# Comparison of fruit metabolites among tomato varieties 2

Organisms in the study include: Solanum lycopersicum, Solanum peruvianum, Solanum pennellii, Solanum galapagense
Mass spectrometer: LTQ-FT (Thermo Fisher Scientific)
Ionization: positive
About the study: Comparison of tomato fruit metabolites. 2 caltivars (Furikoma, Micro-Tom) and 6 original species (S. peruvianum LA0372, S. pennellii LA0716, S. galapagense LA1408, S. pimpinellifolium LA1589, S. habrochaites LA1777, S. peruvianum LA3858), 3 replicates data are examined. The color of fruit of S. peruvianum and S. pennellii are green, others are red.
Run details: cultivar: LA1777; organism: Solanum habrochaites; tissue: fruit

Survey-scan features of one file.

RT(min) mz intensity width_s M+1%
4.29 1361.794 7.3e3 10 -
4.29 308.978 4.5e3 13 -
4.32 1360.771 8.0e3 12 -
4.32 1219.573 6.8e3 15 -
4.32 1125.699 5.6e3 9 -
4.32 267.948 5.1e3 47 -
4.32 153.999 3.0e3 17 -
4.38 1114.560 9.7e3 12 -
4.40 810.381 4.2e4 13 -
4.40 830.397 1.3e4 76 -
4.40 1123.641 6.4e3 71 -
4.46 821.910 3.8e3 12 -
4.54 309.001 6.7e3 15 -
4.54 579.273 6.1e3 17 -
4.54 818.397 5.4e3 15 -
4.57 1140.666 8.9e3 37 -
4.60 379.040 1.0e4 76 -
4.63 541.283 7.2e3 17 -
4.68 834.918 2.3e4 10 -
4.68 811.904 2.0e4 23 -
4.68 609.242 1.6e4 10 -
4.68 308.006 1.5e4 50 -
4.68 1115.566 1.3e4 17 -
4.68 1361.266 1.2e4 23 -
4.68 810.847 9.3e3 18 -
4.68 1080.561 7.6e3 17 -
4.68 811.453 6.0e3 17 -
4.71 376.040 6.2e4 32 -
4.71 415.450 2.4e4 7 -
4.71 570.829 2.3e4 20 -
4.71 610.264 1.8e4 10 -
4.71 269.949 1.7e4 15 -
4.71 415.199 1.7e4 18 -
4.71 607.268 1.6e4 60 -
4.71 553.931 1.3e4 23 -
4.71 1114.566 1.0e4 79 -
4.71 835.423 7.1e3 13 -
4.71 548.273 6.7e3 17 -
4.71 609.319 6.4e3 30 -
4.71 267.955 5.4e3 22 -
4.74 821.414 9.4e3 33 -
4.79 812.427 4.8e4 23 -
4.79 553.267 4.4e4 10 80
4.79 380.034 1.5e4 27 -
4.79 810.470 6.2e3 60 -
4.79 309.988 5.7e3 49 -
4.85 1361.765 1.1e4 12 -
4.88 810.379 3.9e4 20 -
4.88 1123.642 7.2e3 13 -
4.91 570.317 3.8e3 15 -
4.93 378.031 9.4e3 32 -
4.96 378.038 5.3e4 17 -
4.99 625.284 6.6e3 13 -
5.02 819.921 7.2e3 17 -
5.05 1125.692 9.7e3 44 -
5.05 307.991 5.8e3 52 -
5.07 376.041 5.1e4 15 -
5.07 267.952 5.0e4 15 -
5.10 558.587 1.0e4 20 -
5.10 811.453 5.2e3 40 -
5.13 553.268 3.2e4 15 -
5.18 309.987 4.0e3 15 -
5.21 265.955 5.0e4 15 -
5.21 812.926 5.9e3 29 -
5.24 311.002 5.4e4 35 -
5.24 811.906 1.2e4 22 -
5.24 377.043 8.8e3 55 -
5.32 1115.561 1.1e4 10 -
5.32 540.603 4.8e3 27 -
5.35 1123.689 3.5e4 247 -
5.35 1217.569 2.8e4 70 -
5.35 1118.734 1.9e4 134 65
5.35 1101.662 1.1e4 74 55
5.35 810.345 1.0e4 39 -
5.35 1123.642 5.9e3 55 -
5.35 818.394 5.3e3 35 -
5.38 376.034 7.1e3 32 -
5.41 1102.711 4.3e4 220 38
5.41 415.199 2.3e4 13 -
5.41 312.999 1.6e4 30 -
5.41 611.277 1.5e4 28 -
5.41 415.450 1.5e4 15 -
5.41 380.033 1.4e4 17 -
5.41 1080.558 1.0e4 12 -
5.44 553.264 3.2e4 24 -
5.44 570.327 2.8e4 39 -
5.44 540.614 2.1e4 10 75
5.44 1140.666 1.0e4 49 -
5.44 612.293 1.0e4 32 -
5.44 810.468 5.9e3 37 -
5.49 265.954 6.0e4 37 -
5.52 553.253 9.4e3 38 62
5.52 1361.769 8.2e3 39 -
5.55 267.952 3.7e4 22 -
5.58 1218.572 1.5e4 99 -
5.60 810.937 2.8e4 42 -
5.60 553.597 2.5e4 8 -
5.60 269.948 1.8e4 35 -
5.60 1115.561 1.3e4 12 -
5.60 625.278 8.4e3 62 -
5.60 309.988 3.6e3 39 -
5.63 1101.716 4.8e4 34 -
5.63 308.005 2.2e4 5 -
5.63 313.993 1.3e4 43 -
5.63 378.031 7.4e3 35 -
5.63 579.272 6.5e3 15 -
5.63 1114.577 6.3e3 34 -
5.66 1361.267 1.3e4 32 -
5.66 265.950 6.1e3 22 -
5.69 1139.673 8.1e3 22 -
5.71 267.948 6.0e3 49 -
5.74 311.002 4.9e4 25 -
5.74 380.034 1.8e4 22 -
5.74 1080.901 5.5e3 17 -
5.74 312.000 3.6e3 12 -
5.77 1118.745 9.8e3 30 -
5.77 812.398 2.9e3 12 -
5.80 829.394 2.2e4 62 -
5.80 280.006 4.6e3 17 -
5.83 611.278 8.3e3 29 -
5.85 818.924 3.9e4 30 -
5.88 1102.717 3.5e4 34 -
5.88 821.415 8.6e3 23 -
5.88 811.456 5.0e3 12 -
5.88 818.895 4.5e3 14 -
5.91 265.955 4.8e4 17 -
5.91 553.267 2.7e4 34 85
5.91 1218.580 1.3e4 34 -
5.91 1217.546 6.3e3 10 -
5.94 570.332 1.8e4 15 -
5.94 380.035 1.2e4 12 -
5.94 1361.798 5.4e3 12 -
5.97 1119.744 7.2e3 30 -
5.97 641.274 6.0e3 14 -
6.00 265.954 3.7e4 8 -
6.00 308.004 2.9e4 22 -
6.00 558.589 1.1e4 20 -
6.00 811.440 1.0e4 10 -
6.00 415.199 9.7e3 25 -
6.00 1103.699 8.2e3 15 -
6.00 843.460 7.2e3 12 -
6.02 1103.722 9.3e3 35 -
6.05 1123.698 2.4e4 35 -
6.05 810.884 1.2e4 19 -
6.08 269.949 1.3e4 15 -
6.19 204.087 6.3e4 5 -
6.19 380.032 3.9e4 7 -
6.19 811.273 3.6e4 10 -
6.19 361.134 3.6e4 5 -
6.22 649.207 6.3e4 10 -
6.22 360.149 2.6e4 5 -
6.22 829.283 2.3e4 10 -
6.22 525.122 1.9e4 13 -
6.25 385.171 2.6e4 12 -
6.25 168.065 2.0e4 7 -
6.25 325.125 1.4e4 7 -
6.28 325.122 4.0e4 9 -
6.28 148.061 2.7e4 7 -
6.28 384.150 2.3e4 7 -
6.31 543.133 2.6e4 19 -
6.31 668.233 2.1e4 15 -
6.31 342.140 1.9e4 9 -
6.31 540.612 1.4e4 17 -
6.34 148.061 2.3e4 10 -
6.34 565.156 1.6e4 8 -
6.37 379.039 3.3e4 19 -
6.37 219.027 2.1e4 8 -
6.37 222.097 2.1e4 8 -
6.37 380.108 2.0e4 7 -
6.39 168.066 3.8e4 43 -
6.39 810.397 1.9e4 8 -
6.42 249.206 4.5e4 21 -
6.42 377.042 3.7e4 21 -
6.42 981.476 2.0e4 12 -
6.45 703.271 1.2e4 7 -
6.48 1495.760 1.7e4 17 -
6.48 195.088 1.6e4 14 -
6.48 361.129 7.4e3 11 -
6.48 686.257 7.2e3 20 -
6.51 458.186 5.0e4 6 -
6.51 1117.389 4.2e4 17 49
6.51 1027.327 3.4e4 19 -
6.51 505.169 1.9e4 22 -
6.51 1009.346 1.9e4 15 -
6.51 1288.948 1.6e4 13 106
6.51 198.185 1.3e4 13 -
6.51 523.179 1.3e4 22 -
6.51 667.217 9.4e3 11 -
6.54 1101.697 6.1e4 53 85
6.54 1369.974 4.5e4 15 -
6.54 1189.410 4.5e4 19 54
6.54 289.092 4.4e4 15 -
6.54 1029.363 3.5e4 19 -
6.54 222.097 2.8e4 11 -
6.54 487.160 2.3e4 17 -
6.54 1108.383 2.2e4 22 83
6.54 307.102 2.0e4 15 -
6.54 1369.413 1.8e4 17 -
6.54 829.283 1.5e4 9 -
6.57 286.092 5.3e4 11 -
